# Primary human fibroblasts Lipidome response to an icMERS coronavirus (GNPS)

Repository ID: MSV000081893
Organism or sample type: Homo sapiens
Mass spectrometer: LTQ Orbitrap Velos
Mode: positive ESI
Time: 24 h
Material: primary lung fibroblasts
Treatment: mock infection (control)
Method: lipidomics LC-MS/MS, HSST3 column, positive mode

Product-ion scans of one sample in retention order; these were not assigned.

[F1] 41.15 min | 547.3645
(459.4899, 13)
(473.4759, 12)
(487.4700, 19)
(490.4014, 10)
(491.4055, 12)
(501.5565, 11)
(511.5834, 12)
(528.5185, 14)
(529.5190, 100)
(530.5179, 54)

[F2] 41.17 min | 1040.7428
(227.1512, 52)
(255.2099, 100)
(299.2617, 2)
(359.3102, 4)
(387.3586, 3)
(531.3574, 2)
(1022.7791, 3)
(1023.8169, 22)

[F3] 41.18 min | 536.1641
(149.0446, 57)
(167.0552, 17)
(221.0838, 10)
(223.0632, 11)
(281.0508, 61)
(299.0614, 100)
(341.0174, 8)
(344.9758, 26)
(359.0281, 17)
(415.0359, 40)

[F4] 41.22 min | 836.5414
(227.1380, 12)
(283.2587, 10)
(309.2762, 8)
(357.0720, 9)
(629.6863, 8)
(651.6101, 100)
(749.7032, 38)
(777.6564, 31)
(818.9069, 13)
(819.7814, 7)

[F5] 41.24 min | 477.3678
(403.4242, 7)
(417.5088, 5)
(421.4306, 18)
(431.4118, 6)
(433.5208, 5)
(441.4196, 12)
(445.4384, 11)
(458.4793, 7)
(459.5102, 100)
(460.4238, 23)

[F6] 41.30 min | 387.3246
(173.1015, 6)
(201.1535, 100)
(219.1530, 9)
(331.3012, 3)
(352.3862, 4)
(369.3806, 9)
(370.3907, 26)

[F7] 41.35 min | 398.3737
(100.0766, 3)
(111.0439, 4)
(128.0703, 6)
(142.0858, 6)
(325.3352, 4)
(338.3755, 7)
(350.3797, 4)
(352.3536, 3)
(368.3881, 16)
(380.3876, 100)

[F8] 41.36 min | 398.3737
(299.2647, 5)
(337.4167, 2)
(338.3972, 8)
(352.4175, 4)
(380.4365, 100)
(381.3546, 11)

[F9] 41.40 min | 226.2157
(136.1113, 4)
(150.1562, 17)
(166.0958, 53)
(167.1298, 100)
(168.0235, 12)
(190.0164, 6)
(191.2364, 18)
(192.1707, 3)
(208.1733, 38)
(209.1822, 63)

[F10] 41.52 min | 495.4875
(208.2247, 9)
(309.3237, 9)
(435.3656, 11)
(436.2814, 7)
(437.4626, 10)
(439.2402, 26)
(459.4789, 4)
(463.4950, 5)
(477.4362, 62)
(478.5196, 100)

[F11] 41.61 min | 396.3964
(312.3815, 6)
(323.3330, 100)
(336.3583, 40)
(337.3582, 8)
(340.2377, 8)
(354.3816, 65)
(368.3666, 10)
(378.4044, 63)
(379.2955, 12)
(396.3990, 75)

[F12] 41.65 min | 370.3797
(227.0082, 4)
(282.2508, 5)
(310.2943, 10)
(314.2103, 13)
(328.2526, 15)
(334.3788, 9)
(336.3787, 4)
(340.3441, 7)
(352.4054, 100)
(353.3960, 30)

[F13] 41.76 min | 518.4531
(251.2199, 5)
(264.3315, 4)
(291.1376, 8)
(364.4310, 3)
(405.3208, 6)
(406.3358, 100)
(407.4264, 5)
(473.3421, 10)
(500.4880, 15)
(501.4202, 22)

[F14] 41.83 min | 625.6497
(312.3234, 46)
(313.3051, 100)
(314.3286, 49)
(569.3281, 2)
(607.5629, 4)

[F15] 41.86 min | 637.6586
(163.0749, 33)
(184.0732, 7)
(337.0232, 6)
(363.1721, 10)
(393.0857, 12)
(419.2331, 5)
(469.1140, 4)
(513.4435, 4)
(525.1807, 35)
(581.2410, 100)

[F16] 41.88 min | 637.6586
(312.3549, 19)
(326.3580, 100)
(327.1002, 2)
(513.5693, 2)
(525.3671, 3)
(581.3719, 43)
(582.2553, 6)
(619.6465, 5)
(629.1235, 3)

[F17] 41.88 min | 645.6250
(123.1182, 18)
(170.1036, 20)
(269.8204, 20)
(402.3315, 21)
(430.3284, 22)
(476.4071, 48)
(491.3891, 28)
(533.3846, 69)
(542.4498, 28)
(598.5139, 100)

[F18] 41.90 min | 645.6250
(334.2984, 100)
(335.1212, 2)
(533.4969, 6)
(585.5236, 3)
(587.5074, 4)
(598.5794, 4)
(627.6826, 11)
(628.6101, 7)

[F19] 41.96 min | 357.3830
(156.1747, 23)
(184.2053, 51)
(209.0766, 14)
(212.2364, 41)
(213.2408, 11)
(240.2684, 21)
(287.0065, 31)
(327.3448, 12)
(338.3778, 33)
(339.3450, 100)

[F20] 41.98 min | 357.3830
(245.1417, 25)
(283.1367, 8)
(296.9775, 6)
(301.3245, 11)
(311.3181, 5)
(312.3448, 100)
(313.2555, 8)
(325.1866, 7)
(339.2537, 60)
(340.2348, 11)

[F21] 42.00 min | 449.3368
(151.1628, 4)
(361.3590, 5)
(391.3271, 9)
(393.4486, 8)
(407.4279, 5)
(413.4377, 10)
(419.4912, 10)
(431.4554, 100)
(432.6562, 8)
(433.3091, 7)

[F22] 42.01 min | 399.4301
(101.0596, 31)
(111.0439, 49)
(129.0543, 30)
(191.1059, 86)
(199.0729, 30)
(231.1733, 25)
(232.1769, 27)
(311.2933, 100)
(324.3605, 73)
(328.3560, 35)

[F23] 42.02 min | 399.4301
(191.1973, 32)
(232.2053, 19)
(255.2227, 24)
(256.1649, 37)
(274.2399, 21)
(300.1827, 46)
(341.2999, 22)
(365.4233, 21)
(382.3552, 60)
(383.2985, 100)

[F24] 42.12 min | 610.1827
(149.0448, 15)
(221.0840, 24)
(239.0946, 15)
(281.0509, 12)
(285.0094, 26)
(299.0615, 22)
(355.0696, 100)
(400.9845, 11)
(415.0360, 11)
(418.9950, 7)

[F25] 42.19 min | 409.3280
(151.1777, 8)
(165.1520, 5)
(233.2588, 4)
(267.3200, 4)
(293.3001, 4)
(349.3142, 7)
(351.4312, 6)
(373.4127, 17)
(390.4728, 7)
(391.4436, 100)

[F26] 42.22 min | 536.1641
(149.0445, 49)
(167.0551, 16)
(221.0836, 10)
(223.0630, 11)
(281.0506, 60)
(299.0612, 100)
(341.0171, 8)
(344.9756, 21)
(359.0277, 17)
(415.0356, 48)

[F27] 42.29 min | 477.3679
(209.2572, 7)
(417.4198, 6)
(419.3298, 9)
(420.4444, 6)
(421.4018, 13)
(433.4785, 9)
(441.4911, 6)
(458.6681, 13)
(459.4754, 100)
(460.4521, 36)

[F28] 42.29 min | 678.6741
(106.8876, 3)
(133.0855, 26)
(165.0904, 5)
(184.0729, 100)
(185.0764, 5)
(186.0751, 3)
(247.2048, 8)
(291.2312, 17)
(366.2325, 5)
(456.2539, 3)

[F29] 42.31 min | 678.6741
(184.1062, 12)
(312.3782, 47)
(366.2402, 6)
(593.4409, 5)
(619.5458, 9)
(620.6591, 8)
(623.5968, 5)
(660.8086, 25)
(661.6976, 100)
(662.6793, 14)

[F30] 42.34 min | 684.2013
(149.0444, 28)
(184.0728, 19)
(221.0836, 36)
(225.0423, 31)
(239.0943, 21)
(285.0090, 22)
(341.0170, 55)
(355.0690, 61)
(359.0278, 100)
(429.0878, 39)

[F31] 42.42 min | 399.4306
(128.9917, 12)
(199.1117, 15)
(231.1662, 53)
(255.1230, 100)
(273.1666, 39)
(299.1669, 98)
(339.3128, 10)
(343.2246, 8)
(353.4272, 11)
(381.3087, 44)

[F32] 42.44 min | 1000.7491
(227.1701, 58)
(228.0929, 3)
(255.2052, 100)
(256.1650, 3)
(271.2935, 4)
(299.3018, 5)
(359.2538, 7)
(387.4152, 3)
(915.6959, 5)
(983.8839, 21)

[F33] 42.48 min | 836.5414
(207.9944, 7)
(227.2069, 8)
(629.7138, 8)
(651.5894, 100)
(653.6705, 5)
(748.7096, 5)
(749.6007, 45)
(777.7362, 30)
(818.6261, 18)
(819.5986, 6)

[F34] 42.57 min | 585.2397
(211.1656, 18)
(340.0160, 14)
(371.3080, 2)
(566.6594, 9)
(568.1606, 100)
(569.0332, 3)

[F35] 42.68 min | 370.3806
(97.1013, 3)
(142.1225, 5)
(156.1382, 4)
(277.0252, 5)
(324.3259, 3)
(325.3290, 13)
(328.0804, 5)
(340.3564, 4)
(342.3737, 7)
(352.3568, 100)

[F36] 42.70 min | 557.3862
(109.1009, 10)
(121.1009, 9)
(123.0800, 14)
(164.9198, 11)
(239.0806, 9)
(295.1443, 25)
(389.1861, 22)
(445.2487, 100)
(501.3120, 31)
(501.4030, 13)

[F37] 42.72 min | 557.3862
(445.3746, 7)
(455.3562, 6)
(497.4421, 18)
(499.3711, 25)
(501.4655, 100)
(521.5892, 11)
(538.5452, 11)
(539.5049, 90)
(540.4396, 45)
(548.9204, 8)

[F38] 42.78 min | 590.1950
(492.4365, 4)
(529.6378, 4)
(530.4889, 7)
(532.5641, 5)
(534.6525, 4)
(543.4803, 5)
(545.6190, 4)
(571.7946, 21)
(572.5839, 51)
(573.5425, 100)

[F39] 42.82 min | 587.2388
(211.2053, 10)
(212.1583, 3)
(342.0188, 7)
(513.2999, 2)
(526.5231, 3)
(527.4589, 5)
(529.4754, 5)
(531.5644, 4)
(568.6846, 6)
(570.0929, 100)

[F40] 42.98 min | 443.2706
(358.3706, 2)
(369.3905, 2)
(385.3093, 4)
(387.2922, 100)
(388.3619, 5)
(397.4573, 2)
(425.2327, 12)
(426.4264, 4)

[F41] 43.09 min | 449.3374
(321.3692, 4)
(389.3478, 7)
(391.3763, 11)
(393.3031, 9)
(413.3648, 11)
(419.3713, 6)
(430.7712, 6)
(431.4220, 100)
(432.4171, 10)
(433.1905, 4)

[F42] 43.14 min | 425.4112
(295.1906, 10)
(323.3446, 7)
(365.3427, 26)
(366.3342, 8)
(367.3072, 15)
(369.3794, 20)
(379.4367, 7)
(389.3449, 14)
(407.3607, 100)
(408.3195, 27)

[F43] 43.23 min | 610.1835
(149.0444, 15)
(221.0836, 26)
(239.0941, 16)
(281.0504, 12)
(285.0089, 27)
(299.0610, 21)
(355.0688, 100)
(400.9837, 10)
(415.0355, 11)
(418.9943, 7)

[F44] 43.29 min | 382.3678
(323.3175, 14)
(354.4041, 100)
(364.3329, 12)
(365.3432, 3)

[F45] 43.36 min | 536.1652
(149.0445, 50)
(167.0551, 16)
(221.0836, 10)
(223.0630, 10)
(281.0506, 61)
(299.0612, 100)
(341.0170, 9)
(344.9755, 21)
(359.0278, 16)
(415.0356, 46)

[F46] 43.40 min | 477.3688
(255.2020, 5)
(335.1593, 4)
(417.4168, 6)
(419.3571, 8)
(420.4695, 4)
(421.4333, 9)
(431.4682, 4)
(458.4426, 7)
(459.4473, 100)
(460.3401, 26)

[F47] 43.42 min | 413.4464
(111.0442, 7)
(129.0544, 7)
(171.0049, 9)
(189.0150, 19)
(245.1532, 6)
(301.1402, 100)
(302.1424, 4)
(366.3713, 4)
(395.3321, 5)
(395.4052, 4)

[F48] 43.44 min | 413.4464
(255.1771, 28)
(269.1774, 29)
(273.2661, 20)
(287.2710, 14)
(301.1409, 57)
(353.3130, 21)
(357.3154, 27)
(367.4239, 15)
(395.3921, 100)
(396.3008, 27)

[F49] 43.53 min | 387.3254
(173.1023, 8)
(201.1311, 100)
(217.1176, 5)
(219.1058, 10)
(243.1631, 10)
(331.1891, 8)
(352.3467, 17)
(369.4000, 11)
(370.3493, 29)

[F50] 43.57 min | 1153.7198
(520.6473, 27)
(684.7629, 28)
(844.8688, 25)
(845.7446, 31)
(846.8843, 100)
(915.7643, 23)
(959.4763, 26)
(1125.1659, 30)
(1132.2118, 88)
(1135.8331, 62)

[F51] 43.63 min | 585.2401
(211.2210, 25)
(340.0807, 16)
(371.3112, 4)
(525.3674, 4)
(527.5101, 3)
(552.6287, 12)
(553.6166, 5)
(566.5697, 11)
(567.5471, 34)
(568.3037, 100)

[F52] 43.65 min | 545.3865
(415.2828, 12)
(457.5338, 9)
(471.4868, 17)
(485.3906, 19)
(487.4282, 16)
(489.3540, 40)
(500.4831, 18)
(526.5161, 21)
(527.4933, 100)
(528.4369, 21)

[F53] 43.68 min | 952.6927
(227.1172, 68)
(227.9026, 2)
(255.1439, 100)
(255.7621, 4)
(487.4768, 3)
(515.4508, 3)
(559.4380, 3)
(935.0751, 5)
(935.7722, 22)

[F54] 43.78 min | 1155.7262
(549.4667, 45)
(556.4779, 54)
(833.3142, 53)
(848.0502, 88)
(915.6787, 54)
(1067.9622, 72)
(1095.8997, 43)
(1124.4117, 69)
(1126.8582, 71)
(1137.8489, 100)

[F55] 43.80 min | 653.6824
(255.2405, 6)
(326.3925, 53)
(327.4074, 100)
(328.3799, 53)
(329.0615, 3)
(595.4836, 3)
(597.5092, 2)
(621.7689, 3)
(635.6061, 6)

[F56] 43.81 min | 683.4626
(146.9813, 7)
(252.2677, 13)
(253.2707, 5)
(264.2679, 100)
(265.2712, 40)
(282.2785, 11)
(283.2817, 4)
(500.4419, 20)
(552.6053, 4)
(624.4324, 3)

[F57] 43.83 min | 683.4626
(264.2605, 81)
(265.2385, 20)
(502.5456, 100)
(503.5633, 55)
(504.5754, 16)
(505.5695, 8)
(520.5653, 29)
(521.5781, 15)
(624.4977, 88)
(666.2192, 34)

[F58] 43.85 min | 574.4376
(461.5318, 25)
(487.5019, 69)
(514.5435, 18)
(516.4314, 22)
(538.6616, 16)
(539.4658, 36)
(542.5432, 26)
(555.6619, 33)
(556.5665, 100)
(557.4329, 33)

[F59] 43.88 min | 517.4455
(363.3320, 14)
(405.3715, 100)
(406.1461, 2)
(445.4435, 5)
(499.5714, 2)
(502.4931, 12)

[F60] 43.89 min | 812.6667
(110.0211, 4)
(120.9659, 18)
(184.0729, 43)
(185.0767, 2)
(207.9976, 100)
(265.2509, 2)
(605.5482, 26)
(627.5304, 12)

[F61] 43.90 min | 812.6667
(208.0044, 8)
(326.2989, 43)
(431.2837, 13)
(487.3608, 100)
(605.6964, 9)
(627.6117, 26)
(714.7020, 5)
(725.5520, 12)
(753.7271, 3)
(794.7056, 4)

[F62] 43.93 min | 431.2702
(118.0579, 3)
(318.9453, 8)
(320.9570, 15)
(343.0848, 5)
(375.2570, 100)
(376.0956, 3)
(413.3684, 6)

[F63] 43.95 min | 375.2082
(263.1218, 3)
(319.1361, 100)
(319.7947, 4)
(357.3011, 7)

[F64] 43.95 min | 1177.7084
(723.5532, 4)
(724.5588, 6)
(884.6052, 15)
(885.6088, 42)
(886.6116, 100)
(1133.7170, 14)
(1177.7128, 2)

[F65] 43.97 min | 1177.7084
(884.7592, 16)
(885.7930, 41)
(886.7562, 100)
(887.5155, 3)
(1133.9211, 2)
(1159.8691, 6)

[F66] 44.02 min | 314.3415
(99.1340, 51)
(112.1161, 47)
(208.0088, 38)
(253.0174, 79)
(258.1768, 100)
(267.8253, 39)
(272.2445, 87)
(286.3387, 59)
(298.2889, 36)
(304.1327, 36)

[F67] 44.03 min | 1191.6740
(170.9960, 6)
(261.0275, 100)
(279.0382, 33)
(321.0486, 13)
(380.2462, 14)
(542.2983, 61)
(884.6042, 78)
(900.5790, 82)
(1147.6927, 13)
(1191.6780, 15)

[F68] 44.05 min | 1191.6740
(542.3615, 18)
(662.4314, 2)
(762.6046, 2)
(780.6324, 6)
(882.6658, 3)
(884.7469, 41)
(900.7056, 100)
(1147.9535, 2)
(1173.8317, 14)

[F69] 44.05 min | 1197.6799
(132.9870, 5)
(226.0681, 3)
(336.0660, 100)
(704.5421, 4)
(722.5527, 2)
(744.5335, 3)
(884.6049, 45)
(1179.6718, 9)
(1197.6831, 11)

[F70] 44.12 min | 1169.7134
(367.3976, 41)
(533.2866, 65)
(878.6458, 51)
(919.0177, 44)
(952.8960, 79)
(981.8801, 98)
(1082.7484, 100)
(1095.1768, 41)
(1096.1084, 52)
(1151.8131, 81)

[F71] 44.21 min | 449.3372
(123.1189, 5)
(335.3676, 4)
(391.4796, 9)
(393.3695, 9)
(403.3822, 5)
(407.4261, 5)
(417.3910, 8)
(419.4485, 5)
(431.4627, 100)
(432.4450, 9)

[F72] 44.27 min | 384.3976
(99.1169, 2)
(310.3098, 57)
(323.3301, 38)
(366.3720, 100)

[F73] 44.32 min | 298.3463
(97.1011, 1)
(298.3461, 100)

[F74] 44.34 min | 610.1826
(149.0445, 17)
(221.0837, 25)
(239.0942, 15)
(281.0506, 13)
(285.0091, 25)
(299.0612, 21)
(355.0691, 100)
(400.9839, 10)
(415.0358, 11)
(418.9945, 8)

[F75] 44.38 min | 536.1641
(149.0445, 49)
(167.0551, 14)
(221.0836, 10)
(223.0630, 12)
(281.0505, 59)
(299.0611, 100)
(341.0168, 8)
(344.9753, 20)
(359.0276, 16)
(415.0356, 45)

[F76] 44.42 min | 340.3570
(137.1819, 6)
(193.2284, 4)
(200.2463, 5)
(227.2697, 4)
(253.2921, 6)
(268.3034, 100)
(280.2918, 11)
(284.3548, 30)
(296.3481, 10)
(322.3436, 51)

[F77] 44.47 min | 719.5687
(184.0304, 86)
(184.8577, 2)
(227.2561, 2)
(463.4225, 7)
(659.7123, 3)
(661.6665, 5)
(700.6627, 3)
(701.6432, 100)
(702.6537, 6)
(711.1949, 3)

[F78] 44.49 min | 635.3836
(161.0956, 4)
(345.1245, 21)
(373.1554, 6)
(401.1865, 95)
(429.2176, 10)
(457.2488, 100)
(513.3112, 2)
(523.2595, 21)
(579.3214, 27)
(635.3845, 9)

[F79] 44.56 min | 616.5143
(123.1167, 28)
(133.0854, 9)
(141.1272, 17)
(278.9998, 7)
(298.3454, 6)
(314.0876, 7)
(364.1754, 15)
(530.1862, 6)
(557.3549, 12)
(558.4606, 100)

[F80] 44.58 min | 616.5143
(358.1391, 14)
(359.1387, 20)
(476.3899, 42)
(556.6605, 15)
(557.5344, 18)
(558.4760, 100)
(581.4299, 15)
(598.4290, 93)
(599.5745, 93)
(607.6799, 32)

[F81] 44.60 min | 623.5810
(269.3047, 8)
(286.2027, 96)
(337.2864, 100)
(339.3705, 28)
(547.6375, 38)
(549.5137, 7)
(567.4064, 18)
(605.5776, 26)
(606.5489, 10)
(623.5754, 39)

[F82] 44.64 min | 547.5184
(210.1670, 100)
(211.0385, 3)
(227.2153, 35)
(341.3856, 10)
(489.5501, 3)
(512.5661, 4)
(513.5790, 3)
(529.5571, 22)
(530.5685, 95)
(531.4998, 4)

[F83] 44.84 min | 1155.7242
(589.2952, 32)
(807.6499, 41)
(821.7487, 39)
(871.3770, 36)
(1002.3627, 35)
(1008.6836, 53)
(1055.2047, 62)
(1111.7758, 40)
(1124.7174, 54)
(1138.0499, 100)

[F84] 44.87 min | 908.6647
(227.1526, 72)
(255.2041, 100)
(487.4024, 4)
(515.4326, 5)
(648.6772, 3)
(863.2603, 4)
(890.7747, 7)
(891.8075, 29)

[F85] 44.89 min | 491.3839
(403.4466, 6)
(417.3649, 7)
(431.3802, 22)
(433.4702, 15)
(434.4774, 6)
(435.3094, 14)
(455.4810, 9)
(472.6947, 6)
(473.4700, 100)
(474.3796, 12)

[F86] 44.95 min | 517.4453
(363.3752, 15)
(405.3812, 100)
(406.2916, 2)
(445.4657, 4)
(499.5071, 5)
(502.4921, 13)

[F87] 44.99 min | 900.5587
(132.8640, 6)
(166.9640, 7)
(184.0725, 100)
(279.8888, 5)
(309.2769, 8)
(470.6963, 4)
(678.7493, 5)
(694.2180, 5)
(707.6138, 5)

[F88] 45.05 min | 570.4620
(311.3309, 2)
(312.3067, 4)
(329.3643, 3)
(368.4375, 44)
(369.3986, 100)
(370.3701, 27)
(395.4045, 2)
(451.4943, 3)
(553.5312, 2)

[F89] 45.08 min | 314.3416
(296.4147, 100)

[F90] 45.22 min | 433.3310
(85.0970, 23)
(127.0533, 57)
(141.1083, 68)
(275.1126, 79)
(289.1186, 100)
(293.1899, 42)
(307.2320, 36)
(320.9861, 62)
(322.9422, 45)
(415.4132, 42)

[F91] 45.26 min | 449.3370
(123.1276, 38)
(389.4296, 28)
(391.4382, 88)
(393.3261, 100)
(403.4265, 36)
(405.3925, 35)
(413.4725, 74)
(430.5154, 28)
(432.4993, 34)
(433.2502, 38)

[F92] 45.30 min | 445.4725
(132.1240, 100)
(193.1951, 2)
(289.2838, 4)
(305.3402, 2)
(307.3763, 6)
(328.4017, 4)
(389.4119, 4)
(427.3902, 28)
(428.5142, 8)
(429.1848, 58)

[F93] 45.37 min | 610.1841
(149.0445, 16)
(221.0837, 24)
(239.0942, 16)
(281.0506, 13)
(285.0091, 28)
(299.0612, 20)
(355.0691, 100)
(400.9839, 10)
(415.0355, 9)
(418.9946, 7)

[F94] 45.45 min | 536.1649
(104.1068, 7)
(149.0445, 50)
(167.0550, 15)
(221.0837, 11)
(223.0629, 10)
(281.0505, 58)
(299.0610, 100)
(344.9754, 20)
(359.0276, 16)
(415.0355, 47)

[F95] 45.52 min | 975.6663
(717.4648, 30)
(789.5593, 40)
(889.5385, 37)
(890.7410, 100)
(915.7883, 33)
(917.1447, 40)
(917.9480, 37)
(939.7098, 38)
(957.9669, 34)
(958.8630, 47)

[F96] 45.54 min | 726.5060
(184.0418, 100)
(585.6919, 3)
(627.6487, 3)
(628.7399, 9)
(666.6519, 15)
(667.6320, 14)
(668.4912, 5)
(707.7710, 3)
(708.6788, 10)
(709.6610, 8)

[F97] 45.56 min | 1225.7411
(320.0527, 18)
(737.6810, 13)
(839.7791, 14)
(862.0266, 13)
(912.3210, 27)
(912.9528, 15)
(1135.8693, 14)
(1140.8982, 20)
(1207.9751, 100)
(1208.7780, 17)

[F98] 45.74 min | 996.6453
(492.5342, 30)
(714.5475, 31)
(816.6027, 25)
(877.7720, 37)
(911.5798, 32)
(916.5780, 28)
(923.5114, 42)
(961.8312, 63)
(978.8544, 100)
(979.9279, 48)

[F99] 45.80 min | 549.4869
(211.2558, 12)
(237.2007, 8)
(265.2509, 17)
(321.3160, 9)
(489.4688, 10)
(491.5074, 6)
(493.2820, 100)
(531.5120, 33)
(532.4800, 6)
(541.1309, 7)

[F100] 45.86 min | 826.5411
(184.0507, 100)
(641.6520, 32)
(725.8597, 7)
(726.8558, 11)
(728.4502, 8)
(739.5848, 31)
(741.5499, 18)
(767.7102, 35)
(768.7059, 7)
(808.7101, 43)
